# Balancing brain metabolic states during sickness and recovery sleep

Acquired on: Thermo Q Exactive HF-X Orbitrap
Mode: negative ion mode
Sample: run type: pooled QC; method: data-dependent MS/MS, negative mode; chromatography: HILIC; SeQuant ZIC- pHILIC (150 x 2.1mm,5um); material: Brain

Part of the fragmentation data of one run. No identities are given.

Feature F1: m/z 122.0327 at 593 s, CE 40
(78.9591 27)
(94.0297 50)
(94.0378 59)
(122.0333 100)

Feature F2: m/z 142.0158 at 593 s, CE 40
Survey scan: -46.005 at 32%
(78.9591 35)
(80.9632 100)
(97.9313 10)
(142.0157 6)

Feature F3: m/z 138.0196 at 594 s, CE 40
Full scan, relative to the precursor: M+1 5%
(78.9589 100)

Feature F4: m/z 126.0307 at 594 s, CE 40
(125.9003 17)
(125.9284 15)
(126.0213 24)
(126.0306 100)
(126.0561 64)

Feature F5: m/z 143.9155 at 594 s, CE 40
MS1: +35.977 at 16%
(99.9257 100)
(143.9153 9)

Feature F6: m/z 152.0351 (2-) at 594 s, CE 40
(50.8458 1)
(74.0246 3)
(78.9588 10)
(80.9647 2)
(87.8209 1)
(90.9234 2)
(96.9692 3)
(121.0291 1)
(122.0374 30)
(137.0202 7)
(152.0348 100)
(153.9345 1)
(189.1367 1)
(194.6062 1)
(227.8314 1)
(232.2172 3)
(242.0828 1)

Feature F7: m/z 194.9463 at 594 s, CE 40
(78.9590 37)
(96.9695 82)
(116.9283 14)
(159.8922 7)
(176.8951 100)
(176.9338 6)
(177.9032 12)
(180.9001 6)

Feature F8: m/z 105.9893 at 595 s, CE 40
(59.9963 100)
(78.9590 20)
(105.9893 15)

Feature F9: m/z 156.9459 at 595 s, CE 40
(78.9590 100)
(156.9461 93)

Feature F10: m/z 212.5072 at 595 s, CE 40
(78.9590 100)
(96.9695 8)
(134.0474 9)
(180.8997 4)

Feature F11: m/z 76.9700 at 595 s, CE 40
(59.9670 2)
(59.9850 2)
(61.9640 1)
(76.9700 100)

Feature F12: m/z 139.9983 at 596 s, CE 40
(78.9590 100)

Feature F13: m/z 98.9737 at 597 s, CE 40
(78.9590 37)
(80.9632 100)
(98.9738 27)

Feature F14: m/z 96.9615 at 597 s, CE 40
(78.9590 100)

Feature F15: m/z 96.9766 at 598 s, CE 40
(78.9590 100)

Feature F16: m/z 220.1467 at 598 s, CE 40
(78.9590 100)
(148.0526 6)
(158.9253 4)
(205.1232 24)
(220.1473 91)

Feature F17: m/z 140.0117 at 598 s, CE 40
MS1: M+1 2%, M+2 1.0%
(78.9590 100)
(140.0117 6)

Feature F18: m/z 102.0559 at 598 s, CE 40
(73.0294 27)
(84.0450 7)
(102.0557 100)

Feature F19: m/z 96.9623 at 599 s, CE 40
(78.9590 100)

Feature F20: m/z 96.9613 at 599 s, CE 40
(78.9590 100)

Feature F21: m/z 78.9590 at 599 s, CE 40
(78.9590 100)

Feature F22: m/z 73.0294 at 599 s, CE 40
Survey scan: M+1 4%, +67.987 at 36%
(71.0138 1)
(73.0294 100)

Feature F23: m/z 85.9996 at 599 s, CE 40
(69.0651 2)
(78.9587 2)
(85.9995 100)

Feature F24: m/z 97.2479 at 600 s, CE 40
(78.9590 100)

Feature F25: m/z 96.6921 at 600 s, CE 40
(78.9589 100)

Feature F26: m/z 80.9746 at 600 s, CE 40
(62.9640 6)
(78.9590 100)
(80.9745 94)

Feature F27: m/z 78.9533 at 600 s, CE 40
(78.9590 100)

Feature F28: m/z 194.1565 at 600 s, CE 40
(78.9590 40)
(96.9695 100)
(176.9359 8)

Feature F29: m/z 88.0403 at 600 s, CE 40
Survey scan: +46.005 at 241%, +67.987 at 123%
(65.5505 3)
(71.1272 3)
(88.0402 100)

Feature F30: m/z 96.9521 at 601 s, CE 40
(78.9590 100)

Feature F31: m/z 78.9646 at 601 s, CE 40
(78.9590 100)

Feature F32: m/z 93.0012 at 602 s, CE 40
(65.0396 32)
(73.0114 45)
(74.9907 100)
(76.9875 55)
(93.0014 42)

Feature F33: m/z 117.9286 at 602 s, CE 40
(74.0246 1)
(100.9258 22)
(117.9286 100)

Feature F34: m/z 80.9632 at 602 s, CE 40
(62.9640 5)
(78.9590 100)
(80.9633 99)

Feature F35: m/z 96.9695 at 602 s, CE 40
(78.9590 100)
(96.9695 18)

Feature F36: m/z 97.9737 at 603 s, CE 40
(70.0296 6)
(78.9590 59)
(79.9632 100)
(80.9632 5)
(97.9738 23)

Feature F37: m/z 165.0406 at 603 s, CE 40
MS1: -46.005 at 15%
(74.9905 9)
(75.0088 4)
(79.9572 5)
(91.0220 4)
(121.0294 20)
(149.0094 100)
(165.0409 24)

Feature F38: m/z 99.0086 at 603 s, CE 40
(78.9590 38)
(80.9632 100)

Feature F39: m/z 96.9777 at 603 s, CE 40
(78.9590 100)

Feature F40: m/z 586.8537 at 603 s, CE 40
(96.9695 32)
(176.9358 24)
(194.9475 46)
(228.1855 100)
(271.7230 23)
(304.2686 39)
(444.7363 22)
(571.2475 24)

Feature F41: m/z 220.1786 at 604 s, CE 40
(55.0442 1)
(78.9590 25)
(148.0531 6)
(205.1231 24)
(220.1785 100)

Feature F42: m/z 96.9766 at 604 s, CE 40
(78.9590 100)

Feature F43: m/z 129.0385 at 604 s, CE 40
(57.0341 5)
(59.0135 7)
(85.0294 12)
(85.0658 7)
(92.9747 4)
(111.0449 5)
(129.0389 100)

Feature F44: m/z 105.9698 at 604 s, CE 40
(59.9963 100)
(78.9590 60)
(105.9698 4)

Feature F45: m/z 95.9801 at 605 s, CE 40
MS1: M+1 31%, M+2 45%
(77.9696 5)
(78.9590 100)

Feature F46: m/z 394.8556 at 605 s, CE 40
(78.9591 15)
(228.2222 6)
(278.8685 100)
(296.8789 79)
(394.8563 8)

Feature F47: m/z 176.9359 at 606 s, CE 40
(78.9590 100)
(158.9254 25)
(176.9359 23)

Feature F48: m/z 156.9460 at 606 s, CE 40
(78.9590 100)
(156.9461 86)

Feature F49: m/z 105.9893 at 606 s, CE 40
(59.9963 100)
(78.9590 65)
(105.9894 14)

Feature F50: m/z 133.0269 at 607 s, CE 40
(71.0138 48)
(72.9931 12)
(89.0244 6)
(115.0036 100)

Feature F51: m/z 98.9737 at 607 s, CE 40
(71.0138 4)
(78.9590 37)
(80.9632 100)
(98.9738 26)

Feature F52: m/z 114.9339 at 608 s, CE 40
(71.0138 100)
(71.0502 17)
(97.9311 15)
(114.9340 81)

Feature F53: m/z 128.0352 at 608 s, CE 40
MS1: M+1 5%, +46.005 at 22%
(57.0644 1)
(82.0297 1)
(99.8143 1)
(128.0352 100)

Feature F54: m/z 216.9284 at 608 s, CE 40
(78.9590 63)
(96.9695 100)
(116.9285 6)
(198.9185 12)
(199.8510 7)

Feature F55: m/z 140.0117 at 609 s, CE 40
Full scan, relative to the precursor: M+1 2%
(78.9590 100)
(140.0120 5)

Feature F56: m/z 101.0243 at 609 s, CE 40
(57.0345 67)
(101.0244 100)

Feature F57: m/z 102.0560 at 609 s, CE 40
(73.0294 24)
(79.0805 4)
(100.0400 4)
(102.0558 100)

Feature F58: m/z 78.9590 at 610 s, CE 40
(78.9590 100)

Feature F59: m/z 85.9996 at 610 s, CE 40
(53.1008 2)
(53.2311 2)
(54.2494 2)
(64.6684 2)
(85.9996 100)

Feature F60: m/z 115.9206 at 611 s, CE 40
(71.0138 3)
(72.0173 8)
(99.9258 65)
(115.9207 100)

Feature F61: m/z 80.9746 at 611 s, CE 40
(62.9640 6)
(78.9591 100)
(80.9746 95)

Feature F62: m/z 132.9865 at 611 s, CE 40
(71.0138 49)
(72.9931 12)
(89.0245 6)
(115.0036 100)

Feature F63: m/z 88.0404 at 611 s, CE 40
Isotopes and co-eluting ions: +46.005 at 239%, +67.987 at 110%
(52.3569 3)
(61.3104 3)
(88.0402 100)
